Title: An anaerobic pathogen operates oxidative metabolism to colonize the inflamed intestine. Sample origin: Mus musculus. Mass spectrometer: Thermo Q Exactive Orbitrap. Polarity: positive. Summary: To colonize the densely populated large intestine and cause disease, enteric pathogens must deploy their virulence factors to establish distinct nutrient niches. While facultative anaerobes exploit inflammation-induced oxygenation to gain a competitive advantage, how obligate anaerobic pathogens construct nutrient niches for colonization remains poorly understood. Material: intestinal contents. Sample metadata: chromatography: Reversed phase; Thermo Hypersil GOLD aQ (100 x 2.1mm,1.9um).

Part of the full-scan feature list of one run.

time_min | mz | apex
1.90 | 212.103 | 1.9e6
1.90 | 85.085 | 1.8e6
1.90 | 221.096 | 8.8e5
1.91 | 307.122 | 9.6e5
1.91 | 194.140 | 8.0e5
1.92 | 159.149 | 1.3e6
1.92 | 410.167 | 3.8e6
1.92 | 273.144 | 1.1e6
1.93 | 203.139 | 7.1e6
1.93 | 166.072 | 1.7e6
1.94 | 86.097 | 4.6e6
1.95 | 398.156 | 1.2e6
1.95 | 215.139 | 4.2e6
1.95 | 285.156 | 1.5e6
1.96 | 224.078 | 5.9e6
1.96 | 168.123 | 3.7e6
1.96 | 228.171 | 1.4e6
1.96 | 261.145 | 5.7e6
1.97 | 168.123 | 4.8e6
1.97 | 173.079 | 2.1e6
1.98 | 150.055 | 8.0e5
1.98 | 182.081 | 7.4e5
2.00 | 269.113 | 2.0e6
2.00 | 85.085 | 1.5e6
2.00 | 334.161 | 1.3e6
2.00 | 379.128 | 1.0e6
2.01 | 116.107 | 2.5e6
2.01 | 221.092 | 1.4e6
2.02 | 451.230 | 7.5e5
2.02 | 226.119 | 1.5e6
2.03 | 160.076 | 1.4e6
2.03 | 177.102 | 8.1e5
2.03 | 389.214 | 1.8e6
2.04 | 320.145 | 3.4e6
2.04 | 189.123 | 3.2e6
2.04 | 299.135 | 1.9e6
2.04 | 425.203 | 1.4e6
2.04 | 213.087 | 1.3e6
2.05 | 118.086 | 2.1e6
2.05 | 391.182 | 9.9e5
2.05 | 304.150 | 8.0e5
2.06 | 276.155 | 8.4e5
2.07 | 550.236 | 1.0e6
2.09 | 217.459 | 2.9e6
2.10 | 325.685 | 3.1e6
2.10 | 239.103 | 2.2e6
2.10 | 352.117 | 1.1e6
2.10 | 284.160 | 1.1e6
2.10 | 361.172 | 9.6e5
2.11 | 204.087 | 7.7e5
2.12 | 294.181 | 9.3e5
2.13 | 113.034 | 7.9e5
2.13 | 253.118 | 8.5e5
2.14 | 337.079 | 1.1e6
2.14 | 318.166 | 9.6e5
2.14 | 180.102 | 1.7e6
2.14 | 453.209 | 1.0e6
2.16 | 376.171 | 9.5e5
2.16 | 412.135 | 8.5e5
2.18 | 203.139 | 2.8e6
2.18 | 298.115 | 1.8e6
2.19 | 283.104 | 4.5e6
2.19 | 151.062 | 3.6e6
2.19 | 306.148 | 1.0e6
2.20 | 98.512 | 9.2e5
2.20 | 282.120 | 9.3e5
2.22 | 356.120 | 3.4e6
2.22 | 405.162 | 9.2e5
2.22 | 174.149 | 1.2e6
2.22 | 286.140 | 9.9e5
2.23 | 118.086 | 2.2e6
2.24 | 281.150 | 7.8e5
2.25 | 332.178 | 1.6e6
2.25 | 354.130 | 1.1e6
2.25 | 394.128 | 7.9e5
2.25 | 233.113 | 2.4e6
2.25 | 388.154 | 1.1e6
2.25 | 226.119 | 8.1e5
2.26 | 410.214 | 9.8e5
2.26 | 254.139 | 7.7e5
2.27 | 303.145 | 9.7e5
2.27 | 330.101 | 7.5e5
2.27 | 348.176 | 8.2e5
2.28 | 347.156 | 1.5e6
2.28 | 413.124 | 1.1e6
2.28 | 189.124 | 1.2e6
2.29 | 322.107 | 1.7e6
2.30 | 190.108 | 9.0e5
2.30 | 182.093 | 9.5e5
2.31 | 253.118 | 1.5e6
2.31 | 379.128 | 3.0e6
2.31 | 247.111 | 9.2e5
2.31 | 263.103 | 8.3e5
2.31 | 265.085 | 2.5e6
2.32 | 205.108 | 1.5e6
2.33 | 318.166 | 1.8e6
2.33 | 187.144 | 1.8e6
2.33 | 137.046 | 1.1e6
2.33 | 380.112 | 2.2e6
2.33 | 373.281 | 7.9e5
2.35 | 311.124 | 1.2e6
2.36 | 342.166 | 3.5e6
2.36 | 319.090 | 7.4e5
2.39 | 256.177 | 2.1e6
2.39 | 459.197 | 1.4e6
2.40 | 361.172 | 5.7e6
2.40 | 306.145 | 3.8e6
2.40 | 255.145 | 1.4e6
2.41 | 294.145 | 9.6e5
2.45 | 127.050 | 2.0e6
2.46 | 162.055 | 1.9e6
2.48 | 162.055 | 2.2e6
2.48 | 246.037 | 7.4e5
2.48 | 217.155 | 7.4e6
2.48 | 224.055 | 2.0e6
2.49 | 334.161 | 1.5e6
2.49 | 322.212 | 7.7e5
2.49 | 243.098 | 2.9e6
2.49 | 265.079 | 1.9e6
2.49 | 485.188 | 8.3e5
2.50 | 118.086 | 2.2e6
2.52 | 118.086 | 2.2e6
2.52 | 267.134 | 1.6e6
2.52 | 415.171 | 8.6e5
2.53 | 304.150 | 1.9e6
2.55 | 288.143 | 1.3e6
2.56 | 279.134 | 8.8e5
2.57 | 414.202 | 8.4e5
2.58 | 100.112 | 9.6e5
2.59 | 432.245 | 9.3e5
2.61 | 431.250 | 2.1e6
2.62 | 98.512 | 8.9e5
2.64 | 297.108 | 3.0e6
2.64 | 151.062 | 1.3e6
2.65 | 118.086 | 2.2e6
2.67 | 276.108 | 1.5e6
2.67 | 247.129 | 1.5e6
2.67 | 245.096 | 1.3e6
2.67 | 426.223 | 1.1e6
2.69 | 361.172 | 1.1e6
2.72 | 346.161 | 4.6e6
2.72 | 128.131 | 1.3e6
2.72 | 174.137 | 7.8e6
2.72 | 368.143 | 2.0e6
2.73 | 175.140 | 1.8e6
2.73 | 128.131 | 4.2e6
2.74 | 362.156 | 4.9e6
2.75 | 127.125 | 1.5e6
2.75 | 348.176 | 9.6e5
2.75 | 462.219 | 7.5e5
2.77 | 141.959 | 7.8e5
2.78 | 173.130 | 5.5e6
2.78 | 127.125 | 2.3e6
2.78 | 419.177 | 1.8e6
2.78 | 231.134 | 2.7e6
2.79 | 328.139 | 7.4e5
2.81 | 118.086 | 2.2e6
2.83 | 272.124 | 2.1e6
2.84 | 334.161 | 6.4e6
2.84 | 131.049 | 1.1e6
2.85 | 188.068 | 1.2e6
2.85 | 100.076 | 9.4e5
2.85 | 121.084 | 4.0e6
2.85 | 103.054 | 3.8e6
2.85 | 331.165 | 1.3e6
2.85 | 98.512 | 1.1e6
2.85 | 113.964 | 7.4e5
2.86 | 375.187 | 2.0e6
2.87 | 118.086 | 2.3e6
2.87 | 394.128 | 9.7e5
2.88 | 449.188 | 1.0e6
2.89 | 479.187 | 8.4e5
2.90 | 167.090 | 5.5e6
2.91 | 362.156 | 9.3e5
2.91 | 120.081 | 8.1e6
2.92 | 118.086 | 2.4e6
2.92 | 187.144 | 1.5e6
2.92 | 426.223 | 7.9e5
2.95 | 325.697 | 1.1e6
2.95 | 368.145 | 7.6e5
2.99 | 100.076 | 8.1e5
3.00 | 324.171 | 1.6e6
3.01 | 311.124 | 7.5e5
3.05 | 425.239 | 4.1e6
3.05 | 279.098 | 3.9e6
3.05 | 118.086 | 2.3e6
3.05 | 200.092 | 1.3e6
3.05 | 213.123 | 8.8e5
3.06 | 187.144 | 9.1e5
3.08 | 219.134 | 1.8e6
3.08 | 209.098 | 8.4e5
3.11 | 118.086 | 2.3e6
3.11 | 315.170 | 1.3e6
3.12 | 219.134 | 4.7e6
3.13 | 336.155 | 3.1e6
3.13 | 118.086 | 2.2e6
3.14 | 151.039 | 7.8e5
3.14 | 334.161 | 9.1e5
3.15 | 151.039 | 7.5e5
3.16 | 342.130 | 1.0e6
3.19 | 550.272 | 1.8e6
3.20 | 295.129 | 1.6e6
3.20 | 98.512 | 8.8e5
3.23 | 478.197 | 8.3e5
3.23 | 227.103 | 5.5e6
3.23 | 228.050 | 1.6e6
3.26 | 304.150 | 2.0e6
3.26 | 271.129 | 1.2e6
3.26 | 453.198 | 1.1e6
3.27 | 228.050 | 7.3e6
3.27 | 246.145 | 1.6e6
3.27 | 331.197 | 9.4e5
3.30 | 442.230 | 1.1e6
3.30 | 260.161 | 9.7e5
3.30 | 420.123 | 1.4e6
3.30 | 603.346 | 8.6e5
3.31 | 302.177 | 3.7e6
3.31 | 425.239 | 2.6e6
3.31 | 235.142 | 9.8e5
3.33 | 203.139 | 6.4e6
3.33 | 281.150 | 1.4e6
3.33 | 118.086 | 2.2e6
3.33 | 326.109 | 1.2e6
3.34 | 439.677 | 1.2e6
3.35 | 362.156 | 6.6e6
3.36 | 294.181 | 2.1e6
3.38 | 408.114 | 7.8e5
3.39 | 217.105 | 2.2e6
3.39 | 348.140 | 9.7e5
3.39 | 212.149 | 3.0e6
3.39 | 196.126 | 1.6e6
3.41 | 367.205 | 3.2e6
3.41 | 242.100 | 2.9e6
3.41 | 461.210 | 2.2e6
3.41 | 508.261 | 7.5e5
3.47 | 180.088 | 9.6e5
3.48 | 233.150 | 4.8e6
3.48 | 368.145 | 2.1e6
3.48 | 412.165 | 8.6e5
3.50 | 281.150 | 3.1e6
3.52 | 376.171 | 8.7e5
3.55 | 304.150 | 5.0e6
3.55 | 189.123 | 7.4e6
3.55 | 219.134 | 2.7e6
3.55 | 518.257 | 7.5e5
3.56 | 343.161 | 7.5e5
3.58 | 347.192 | 7.4e5
3.58 | 261.145 | 3.6e6
3.58 | 247.129 | 1.8e6
3.58 | 243.134 | 7.5e5
3.59 | 259.171 | 1.9e6
3.59 | 362.156 | 1.5e6
3.59 | 517.335 | 8.2e5
3.59 | 463.203 | 7.9e5
3.62 | 341.157 | 1.9e6
3.64 | 246.145 | 1.7e6
3.65 | 187.144 | 1.3e6
3.66 | 419.177 | 1.2e6
3.67 | 490.160 | 9.0e5
3.68 | 217.064 | 7.7e5
3.69 | 237.123 | 1.1e6
3.71 | 228.069 | 7.5e5
3.71 | 260.161 | 1.7e6
3.72 | 181.050 | 1.0e6
3.72 | 279.134 | 2.4e6
3.73 | 301.103 | 9.4e5
3.74 | 395.156 | 1.2e6
3.75 | 223.108 | 9.7e5
3.76 | 317.100 | 1.6e6
3.76 | 299.089 | 1.3e6
3.77 | 361.172 | 1.3e6
3.78 | 356.120 | 4.5e6
3.79 | 412.183 | 1.2e6
3.79 | 307.165 | 1.1e6
3.79 | 242.186 | 1.1e6
3.83 | 348.177 | 1.6e6
3.83 | 304.150 | 1.0e6
3.84 | 247.129 | 5.4e6
3.85 | 247.129 | 6.3e6
3.86 | 523.291 | 4.7e6
3.86 | 349.196 | 3.0e6
3.86 | 307.140 | 1.6e6
3.88 | 376.171 | 5.9e6
3.88 | 203.139 | 3.3e6
3.89 | 118.086 | 2.2e6
3.89 | 229.155 | 6.6e6
3.90 | 230.158 | 7.6e5
3.91 | 233.150 | 1.8e6
3.91 | 338.171 | 1.7e6
3.91 | 300.192 | 8.1e5
3.91 | 384.188 | 7.9e5
3.92 | 189.123 | 3.7e6
3.93 | 242.186 | 1.3e6
3.93 | 216.102 | 9.3e5
3.94 | 265.669 | 1.1e6
3.94 | 425.239 | 1.0e6
3.94 | 520.225 | 1.4e6
3.94 | 391.207 | 8.6e5
3.95 | 189.123 | 6.9e6
3.97 | 455.163 | 2.1e6
3.97 | 318.166 | 8.0e5
3.99 | 491.199 | 1.4e6
4.00 | 201.147 | 1.1e6
4.01 | 247.129 | 4.8e6
4.03 | 375.224 | 2.0e6
4.03 | 354.152 | 1.5e6
4.08 | 231.171 | 6.8e6
4.08 | 118.086 | 2.0e6
4.08 | 243.134 | 1.1e6
4.08 | 261.145 | 5.1e6
4.08 | 376.171 | 1.5e6
4.08 | 102.091 | 8.5e5
4.09 | 368.229 | 4.0e6
4.09 | 255.134 | 2.9e6
4.09 | 378.103 | 1.2e6
4.09 | 237.123 | 1.1e6
4.09 | 361.076 | 7.8e5
4.09 | 385.118 | 1.1e6
4.09 | 151.039 | 9.4e5
4.11 | 258.169 | 1.6e6
4.11 | 433.193 | 9.7e5
4.13 | 304.150 | 8.9e5
4.14 | 430.176 | 1.6e6
4.15 | 387.187 | 2.0e6
4.15 | 369.177 | 8.3e5
4.16 | 232.154 | 4.8e6
4.16 | 98.512 | 8.0e5
4.16 | 345.131 | 1.9e6
4.16 | 403.230 | 9.4e5
4.17 | 513.340 | 1.7e6
4.17 | 257.173 | 1.8e6
4.19 | 368.145 | 1.3e6
4.20 | 362.156 | 5.8e6
4.20 | 389.690 | 1.3e6
4.20 | 417.246 | 1.1e6
4.20 | 397.214 | 8.2e5
4.21 | 348.177 | 5.9e6
4.21 | 364.223 | 8.6e5
4.22 | 270.193 | 1.9e6
4.23 | 318.166 | 6.4e6
4.25 | 493.251 | 1.3e6
4.25 | 269.111 | 1.3e6
4.25 | 222.087 | 1.0e6
4.26 | 491.198 | 9.6e5
4.26 | 279.156 | 7.4e5
4.27 | 308.197 | 2.2e6
4.27 | 147.044 | 8.7e5
4.27 | 286.140 | 8.2e5
4.28 | 98.512 | 7.8e5
4.29 | 406.209 | 1.3e6
4.29 | 323.160 | 9.7e5
4.29 | 102.091 | 8.3e5
4.29 | 325.139 | 4.3e6
4.30 | 270.134 | 6.6e6
4.30 | 374.714 | 9.1e5
4.30 | 230.660 | 7.4e5
4.32 | 102.091 | 1.2e6
4.32 | 367.150 | 1.1e6
4.35 | 348.177 | 1.1e6
4.37 | 270.193 | 4.2e6
4.38 | 206.045 | 1.6e6
4.39 | 304.177 | 1.1e6
4.39 | 763.317 | 1.1e6
4.39 | 362.156 | 1.4e6
4.39 | 304.150 | 4.6e6
4.40 | 406.753 | 7.7e5
4.40 | 532.288 | 1.1e6
4.40 | 271.505 | 7.5e5
4.41 | 266.648 | 9.1e5
4.42 | 275.124 | 1.3e6
4.43 | 118.086 | 1.9e6
4.43 | 280.166 | 1.1e6
4.44 | 253.118 | 2.6e6
4.46 | 327.155 | 1.0e6
4.46 | 262.841 | 9.6e5
4.47 | 229.155 | 4.3e6
4.48 | 298.097 | 4.7e6
4.49 | 390.203 | 1.5e6
4.50 | 267.170 | 2.1e6
4.50 | 304.150 | 8.2e5
4.50 | 344.145 | 1.7e6
4.50 | 307.096 | 1.6e6
4.50 | 337.198 | 9.4e5
4.52 | 208.116 | 1.4e6
4.53 | 595.325 | 2.0e6
4.53 | 280.129 | 1.6e6
4.53 | 397.219 | 3.3e6
4.54 | 191.090 | 6.0e6
4.54 | 338.679 | 1.3e6
4.54 | 209.122 | 1.0e6
4.55 | 396.140 | 1.1e6
4.55 | 226.071 | 2.7e6
4.55 | 304.187 | 9.0e5
4.55 | 326.038 | 8.8e5
4.56 | 151.039 | 2.0e6
4.56 | 191.090 | 8.1e6
4.56 | 231.170 | 4.2e6
4.57 | 98.512 | 7.5e5
4.57 | 412.206 | 1.1e6
4.57 | 265.668 | 1.0e6
